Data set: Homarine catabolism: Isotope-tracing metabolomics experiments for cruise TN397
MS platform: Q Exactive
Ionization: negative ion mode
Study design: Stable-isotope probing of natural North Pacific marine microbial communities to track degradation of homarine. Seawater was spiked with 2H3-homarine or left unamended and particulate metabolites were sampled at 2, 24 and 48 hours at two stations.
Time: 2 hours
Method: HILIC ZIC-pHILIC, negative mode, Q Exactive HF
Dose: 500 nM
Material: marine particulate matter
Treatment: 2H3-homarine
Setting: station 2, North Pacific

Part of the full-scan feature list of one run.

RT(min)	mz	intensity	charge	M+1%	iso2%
13.94	164.0571	5.7e4	-	-	-
13.94	192.0887	5.5e4	-	-	-
13.96	112.0029	5.6e4	-	-	-
13.96	91.0389	4.7e4	-	-	-
13.96	163.0700	4.5e4	-	-	-
13.99	102.0550	6.3e4	-	-	-
13.99	176.0653	5.7e4	-	-	-
13.99	158.9555	4.8e4	-	-	-
14.00	119.0604	1.9e5	-	-	-
14.02	151.0505	1.4e5	-	-	-
14.02	149.0348	9.4e4	-	-	-
14.02	232.0839	7.7e4	-	-	-
14.03	205.1595	5.0e4	-	-	-
14.06	242.1049	6.3e4	-	-	-
14.06	153.0662	5.3e4	-	-	-
14.08	76.9902	3.5e5	-	-	-
14.09	117.0196	1.3e5	-	-	-
14.09	101.0346	1.0e5	-	-	-
14.09	105.0321	4.6e4	-	-	-
14.11	171.1384	7.2e4	-	-	-
14.13	182.0566	5.9e4	-	-	-
14.13	197.0829	4.8e4	-	-	-
14.13	208.9497	4.7e4	-	-	-
14.14	213.0737	8.5e4	-	-	-
14.14	241.0844	8.3e4	-	-	-
14.14	112.9845	5.9e4	-	-	-
14.14	125.0541	4.9e4	-	-	-
14.16	172.9762	1.0e5	-	-	-
14.16	83.9930	8.0e4	-	-	-
14.16	156.9424	7.1e4	-	-	-
14.17	69.0082	5.7e5	-	-	-
14.17	98.0236	5.1e5	-	-	-
14.17	111.0189	4.3e5	-	-	-
14.17	104.0243	3.4e5	-	-	-
14.17	138.0300	2.5e5	-	-	-
14.17	135.0303	2.3e5	-	-	-
14.17	137.0460	1.7e5	-	-	-
14.17	133.9842	1.6e5	-	-	-
14.17	164.0652	1.1e5	-	-	-
14.17	160.0702	1.1e5	-	-	-
14.17	118.0037	1.0e5	-	-	-
14.17	207.0884	1.0e5	-	-	-
14.17	255.1001	9.9e4	-	-	-
14.17	123.0302	9.8e4	-	-	-
14.17	100.9982	8.8e4	-	-	-
14.17	139.0616	8.4e4	-	-	-
14.17	99.0553	8.3e4	-	-	-
14.17	139.0141	7.9e4	-	-	-
14.17	115.0503	7.7e4	-	-	-
14.17	69.0163	7.7e4	-	-	-
14.17	180.0410	7.0e4	-	-	-
14.17	219.0884	6.9e4	-	-	-
14.17	122.0544	6.7e4	-	-	-
14.17	114.0550	6.2e4	-	-	-
14.17	124.0393	6.0e4	-	-	-
14.17	228.0698	5.9e4	-	-	-
14.17	106.0165	5.7e4	-	-	-
14.17	176.0652	5.7e4	-	-	-
14.17	94.0116	4.8e4	-	-	-
14.19	61.0013	3.5e5	-	-	-
14.19	162.0302	9.3e4	-	-	-
14.19	164.0571	7.4e4	-	-	-
14.19	168.0771	7.0e4	-	-	-
14.19	83.0433	6.0e4	-	-	-
14.19	136.0143	5.9e4	-	-	-
14.19	122.0238	5.4e4	-	-	-
14.19	158.9556	5.1e4	-	-	-
14.20	150.9586	5.6e4	-	-	-
14.20	131.0604	4.8e4	-	-	-
14.22	193.0727	1.7e5	-	-	-
14.22	112.9982	1.5e5	-	-	-
14.22	61.0270	1.2e5	-	-	-
14.22	137.0711	8.9e4	-	-	-
14.22	92.0130	8.1e4	-	-	-
14.22	168.0408	8.1e4	-	-	-
14.22	144.0195	6.5e4	-	-	-
14.22	218.0680	6.4e4	-	-	-
14.22	201.0890	5.7e4	-	-	-
14.22	223.0735	5.4e4	-	-	-
14.22	126.0187	5.2e4	-	-	-
14.22	102.0087	4.7e4	-	-	-
14.22	215.0683	4.7e4	-	-	-
14.23	117.0198	2.0e5	-	-	-
14.23	199.0621	1.1e5	-	-	-
14.23	229.0843	8.0e4	-	-	-
14.23	256.9467	5.7e4	-	-	-
14.23	92.9588	5.1e4	-	-	-
14.25	61.1153	2.6e5	-	-	-
14.25	152.0822	4.9e4	-	-	-
14.28	99.0077	4.7e4	-	-	-
14.29	146.0463	7.7e4	-	-	-
14.29	190.0618	5.9e4	-	-	-
14.31	93.0276	1.3e5	-	-	-
14.31	168.9806	1.1e5	-	-	-
14.31	80.0242	1.1e5	-	-	-
14.31	102.0186	7.8e4	-	-	-
14.31	191.9751	7.0e4	-	-	-
14.31	64.0054	6.4e4	-	-	-
14.31	200.9860	5.4e4	-	-	-
14.31	82.9598	5.4e4	-	-	-
14.33	107.0369	1.2e5	-	-	-
14.33	155.0454	6.9e4	-	-	-
14.33	105.9826	5.7e4	-	-	-
14.33	91.0389	5.1e4	-	-	-
14.34	61.0175	4.4e5	-	-	-
14.34	259.0228	8.2e4	-	-	-
14.34	112.0029	6.2e4	-	-	-
14.34	187.0985	5.7e4	-	-	-
14.34	127.0140	5.6e4	-	-	-
14.36	76.9902	3.1e5	-	-	-
14.36	190.9744	1.8e5	-	-	-
14.36	206.9521	1.2e5	-	-	-
14.36	205.1595	5.9e4	-	-	-
14.36	94.0368	5.7e4	-	-	-
14.36	222.9296	4.4e4	-	-	-
14.39	149.9620	5.4e4	-	-	-
14.40	61.0430	5.7e4	-	-	-
14.40	94.9631	4.9e4	-	-	-
14.40	163.0700	4.6e4	-	-	-
14.42	207.0884	5.7e4	-	-	-
14.45	132.9834	5.5e5	-	-	-
14.45	148.9610	2.7e5	-	-	-
14.45	171.1384	7.4e4	-	-	-
14.45	237.1243	6.9e4	-	-	-
14.45	146.0239	4.8e4	-	-	-
14.46	223.0459	9.2e4	-	-	-
14.46	66.0166	8.8e4	-	-	-
14.46	102.0549	5.2e4	-	-	-
14.48	61.0166	5.9e5	-	-	-
14.48	137.0347	2.6e5	-	-	-
14.48	117.0197	1.5e5	-	-	-
14.48	228.0697	5.3e4	-	-	-
14.50	134.9810	1.6e5	-	-	-
14.50	215.0095	5.8e4	-	-	-
14.50	256.9467	5.1e4	-	-	-
14.51	214.0806	8.7e4	-	-	-
14.51	61.0270	8.7e4	-	-	-
14.53	76.9902	3.1e5	-	-	-
14.54	192.9720	8.2e4	-	-	-
14.61	61.0020	1.3e5	-	-	-
14.61	103.9978	7.0e4	-	-	-
14.64	118.9410	4.6e5	-	-	-
14.64	137.9399	3.5e5	-	-	-
14.67	115.0754	5.9e5	-	-	-
14.69	96.8699	5.2e5	-	-	-
14.69	136.0507	3.1e5	-	-	-
14.69	97.0396	3.0e5	-	-	-
14.73	620.8508	5.8e5	-	-	-
14.73	218.8935	4.0e5	-	-	-
14.73	390.8625	3.9e5	-	-	-
14.73	81.9520	3.7e5	-	-	-
14.73	217.8973	2.6e5	-	-	-
14.75	412.8318	5.5e5	-	-	-
14.75	84.0080	3.9e5	-	-	-
14.75	232.8743	3.8e5	-	-	-
14.75	123.9775	3.0e5	-	-	-
14.76	249.9768	4.2e5	-	-	-
14.76	97.0298	3.3e5	-	-	-
14.78	174.9368	5.0e5	-	-	-
14.78	97.0475	3.4e5	-	-	-
14.79	100.9591	5.1e5	-	-	-
14.82	87.0440	5.9e5	-	-	-
14.82	213.0730	2.5e5	-	-	-
14.87	101.0597	4.8e5	-	-	-
14.88	88.0029	3.6e5	-	-	-
14.88	121.0286	2.8e5	-	-	-
14.90	61.1153	5.3e5	-	-	-
14.93	91.0210	5.5e5	-	-	-
14.94	117.0183	2.1e5	-	-	-
14.96	96.9422	5.4e5	-	-	-
14.96	73.0284	5.4e5	-	-	-
14.97	118.9410	4.3e5	-	-	-
14.97	110.0349	1.9e5	-	-	-
14.99	138.0187	1.5e5	-	-	-
15.00	112.9982	2.0e5	-	-	-
15.02	120.0557	5.8e5	-	-	-
15.02	131.0354	5.1e5	-	-	-
15.02	105.0447	5.0e5	-	-	-
15.02	118.0401	4.9e5	-	-	-
15.02	130.0401	4.5e5	-	-	-
15.02	148.0508	4.1e5	-	-	-
15.02	159.0669	3.8e5	-	-	-
15.02	134.0351	3.5e5	-	-	-
15.02	133.0510	3.2e5	-	-	-
15.02	93.0084	3.2e5	-	-	-
15.02	171.0669	3.1e5	-	-	-
15.02	90.0087	3.0e5	-	-	-
15.02	150.0665	2.7e5	-	-	-
15.02	157.0511	2.6e5	-	-	-
15.02	175.0618	2.3e5	-	-	-
15.02	147.0668	2.1e5	-	-	-
15.02	186.0780	1.9e5	-	-	-
15.02	162.0665	1.7e5	-	-	-
15.04	171.1384	1.1e5	-	-	-
15.07	103.9978	1.3e5	-	-	-
15.08	154.9648	2.3e5	-	-	-
15.11	191.0192	2.0e5	-	-	-
15.18	61.0273	8.6e4	-	-	-
15.19	99.0440	4.5e4	-	-	-
15.21	107.0372	4.7e4	-	-	-
15.23	128.9671	2.0e5	-	-	-
15.23	80.9157	1.9e5	-	-	-
15.23	122.0349	1.9e5	-	-	-
15.23	176.9320	5.7e4	-	-	-
15.23	187.0620	5.6e4	-	-	-
15.23	184.9757	5.0e4	-	-	-
15.24	164.0459	5.5e4	-	-	-
15.26	72.9919	5.6e4	-	-	-
15.29	122.0350	3.1e5	-	-	-
15.29	121.0510	2.9e5	-	-	-
15.29	131.0355	2.7e5	-	-	-
15.29	76.9869	2.3e5	-	-	-
15.29	163.0618	2.1e5	-	-	-
15.29	171.0670	2.1e5	-	-	-
15.29	108.0193	1.8e5	-	-	-
15.29	144.0559	1.2e5	-	-	-
15.29	84.0192	9.7e4	-	-	-
15.29	76.0029	8.7e4	-	-	-
15.29	108.0557	7.7e4	-	-	-
15.29	151.0617	6.2e4	-	-	-
15.29	289.0335	6.0e4	-	-	-
15.29	108.0386	5.1e4	-	-	-
15.29	110.0237	5.1e4	-	-	-
15.29	94.0036	5.0e4	-	-	-
15.29	201.0779	4.9e4	-	-	-
15.31	124.0507	2.1e5	-	-	-
15.31	66.0085	1.9e5	-	-	-
15.31	69.0082	1.0e5	-	-	-
15.31	133.9842	9.2e4	-	-	-
15.31	202.0733	5.2e4	-	-	-
15.31	158.0465	4.5e4	-	-	-
15.31	190.0729	4.4e4	-	-	-
15.32	213.0737	9.8e4	-	-	-
15.32	173.0826	6.7e4	-	-	-
15.34	151.0393	4.7e4	-	-	-
15.35	94.0368	4.5e4	-	-	-
15.39	194.9306	9.3e4	-	-	-
15.43	214.0805	8.2e4	-	-	-
15.47	252.9213	5.9e4	-	-	-
15.48	210.9080	6.2e4	-	-	-
15.51	194.9266	3.7e5	-	-	-
15.53	107.0240	2.1e5	-	-	-
15.53	166.0537	1.7e5	-	-	-
15.53	76.9869	1.3e5	-	-	-
15.53	177.0776	1.0e5	-	-	-
15.53	213.0737	8.9e4	-	-	-
15.53	110.0429	6.8e4	-	-	-
15.53	116.0343	6.0e4	-	-	-
15.53	107.0371	5.0e4	-	-	-
15.58	61.0174	3.5e5	-	-	-
15.63	78.9177	1.4e5	-	-	-
15.63	112.9845	4.6e4	-	-	-
15.63	80.0107	4.5e4	-	-	-
15.66	80.9157	2.0e5	-	-	-
15.66	134.8938	7.1e4	-	-	-
15.66	61.0368	5.5e4	-	-	-
15.67	122.0350	2.7e5	-	-	-
15.67	107.0240	2.0e5	-	-	-
15.67	65.9974	1.5e5	-	-	-
15.67	214.0806	8.1e4	-	-	-
15.67	98.0349	6.3e4	-	-	-
15.69	175.0242	1.2e5	-	-	-
15.69	228.0698	5.5e4	-	-	-
15.70	146.0240	4.6e4	-	-	-
15.73	172.9573	5.1e4	-	-	-
15.75	237.1244	5.2e4	-	-	-
15.82	61.0165	5.5e5	-	-	-
15.82	66.0085	5.4e5	-	-	-
15.82	130.0401	5.1e5	-	-	-
15.82	110.0349	4.8e5	-	-	-
15.82	90.0087	4.7e5	-	-	-
15.82	107.0240	3.8e5	-	-	-
15.82	93.0083	3.7e5	-	-	-
15.82	108.0193	3.5e5	-	-	-
15.82	65.9974	2.9e5	-	-	-
15.82	111.0189	2.4e5	-	-	-
15.82	125.0347	2.3e5	-	-	-
15.82	69.0082	2.3e5	-	-	-
15.82	138.0664	2.2e5	-	-	-
15.82	76.0028	2.2e5	-	-	-
15.82	84.0192	1.9e5	-	-	-
15.82	177.0776	1.8e5	-	-	-
15.82	146.0715	1.4e5	-	-	-
15.82	139.0504	1.2e5	-	-	-
15.82	127.0502	1.1e5	-	-	-
15.82	138.0300	1.1e5	-	-	-
15.82	228.0889	6.4e4	-	-	-
15.82	158.0716	6.0e4	-	-	-
15.82	159.0304	5.9e4	-	-	-
15.82	112.0506	5.2e4	-	-	-
15.82	151.0393	5.2e4	-	-	-
15.82	97.0032	5.1e4	-	-	-
15.83	120.0557	5.9e5	1	7	-
15.83	121.0509	5.4e5	-	-	-
15.83	134.0350	5.2e5	1	8	-
15.83	95.0240	4.4e5	-	-	-
15.83	123.0553	4.1e5	1	10	-
15.83	157.0513	3.6e5	-	-	-
15.83	162.0666	2.7e5	-	-	-
15.83	116.0244	2.3e5	-	-	-
15.83	149.0461	2.2e5	-	-	-
15.83	96.0556	2.2e5	-	-	-
15.83	137.0347	2.1e5	-	-	-
15.83	144.0559	1.6e5	-	-	-
15.83	146.0352	1.4e5	-	-	-
15.83	173.0826	1.4e5	-	-	-
15.83	134.0714	1.4e5	-	-	-
15.83	166.0616	1.1e5	-	-	-
15.83	135.0667	9.9e4	-	-	-
15.83	61.0269	9.5e4	-	-	-
15.83	176.0824	7.2e4	-	-	-
15.83	84.0443	6.2e4	-	-	-
15.83	204.0886	6.1e4	-	-	-
15.83	123.0302	5.7e4	-	-	-
15.83	199.0734	5.5e4	-	-	-
15.83	96.0193	5.4e4	-	-	-
15.83	135.0191	4.9e4	-	-	-
15.83	167.0569	4.7e4	-	-	-
15.83	137.0711	4.7e4	-	-	-
15.83	141.0296	4.6e4	-	-	-
15.83	119.0479	4.6e4	-	-	-
15.85	186.0779	2.7e5	-	-	-
15.85	119.0241	1.7e5	-	-	-
15.85	151.0505	7.1e4	-	-	-
15.85	165.0405	5.9e4	-	-	-
15.85	205.0729	5.5e4	-	-	-
15.85	93.0447	5.1e4	-	-	-
15.86	159.0669	3.7e5	-	-	-
15.86	171.0670	3.6e5	-	-	-
15.86	99.0189	3.2e5	-	-	-
15.86	160.0509	1.5e5	-	-	-
15.86	123.0190	1.1e5	-	-	-
15.86	61.0359	9.3e4	-	-	-
15.86	239.8713	6.3e4	-	-	-
15.86	83.0321	5.2e4	-	-	-
15.88	238.8701	1.1e5	-	-	-
15.88	102.0550	6.4e4	-	-	-
15.88	160.8920	5.0e4	-	-	-
15.90	240.8710	1.5e5	-	-	-
15.90	234.8721	1.1e5	-	-	-
15.90	213.0738	9.0e4	-	-	-
15.90	91.0389	5.6e4	-	-	-
15.91	237.8711	1.1e5	-	-	-
15.91	236.8704	6.2e4	-	-	-
15.94	162.8927	6.2e4	-	-	-
15.96	242.8730	5.4e4	-	-	-
15.97	99.0440	4.6e4	-	-	-
15.99	98.0349	1.0e5	-	-	-
15.99	200.0574	5.3e4	-	-	-
15.99	85.0032	4.7e4	-	-	-
16.00	189.0777	1.8e5	-	-	-
16.00	161.0461	1.5e5	-	-	-
16.00	177.0412	5.3e4	-	-	-
16.02	208.9496	5.3e4	-	-	-
16.04	134.9810	1.6e5	-	-	-
16.04	61.0270	9.1e4	-	-	-
16.07	61.0175	2.8e5	-	-	-
16.09	94.0400	1.0e5	-	-	-
16.10	117.9276	9.2e4	-	-	-
16.16	94.0368	4.8e4	-	-	-
16.18	61.0360	7.4e4	-	-	-
16.18	102.9876	4.6e4	-	-	-
16.19	93.0194	9.4e4	-	-	-
16.19	112.0142	9.3e4	-	-	-
16.21	141.0006	1.0e5	-	-	-
16.21	68.0243	9.5e4	-	-	-
16.21	208.9496	5.8e4	-	-	-
16.21	156.9424	5.8e4	-	-	-
16.21	92.0259	4.9e4	-	-	-
16.23	225.0892	9.7e4	-	-	-
16.23	113.0234	5.3e4	-	-	-
16.23	61.0089	5.2e4	-	-	-
16.23	185.0462	5.2e4	-	-	-
16.24	210.0592	1.6e5	-	-	-
16.24	214.0806	1.2e5	-	-	-
16.24	211.9119	4.9e4	-	-	-
16.26	61.9982	1.1e5	-	-	-
16.26	115.0026	5.3e4	-	-	-
16.29	96.0192	8.1e4	-	-	-
16.29	84.0444	6.3e4	-	-	-
16.29	108.0273	4.5e4	-	-	-
16.30	123.0554	4.5e5	-	-	-
16.30	65.9974	3.9e5	-	-	-
16.30	111.0190	2.7e5	-	-	-
16.30	84.0192	2.2e5	-	-	-
16.30	140.0457	1.9e5	-	-	-
16.30	138.0300	1.7e5	-	-	-
16.30	117.0186	9.8e4	-	-	-
16.32	137.0347	2.2e5	-	-	-
16.32	121.0591	7.1e4	-	-	-
16.32	146.0463	6.6e4	-	-	-
16.32	237.0892	4.6e4	-	-	-
16.32	112.9846	4.5e4	-	-	-
16.33	156.0560	9.4e4	-	-	-
16.33	182.0466	5.2e4	-	-	-
16.35	157.0114	5.7e4	-	-	-
16.35	117.0911	4.9e4	-	-	-
16.36	165.0407	7.3e4	-	-	-
16.36	108.0445	6.3e4	-	-	-
16.36	61.0431	5.5e4	-	-	-
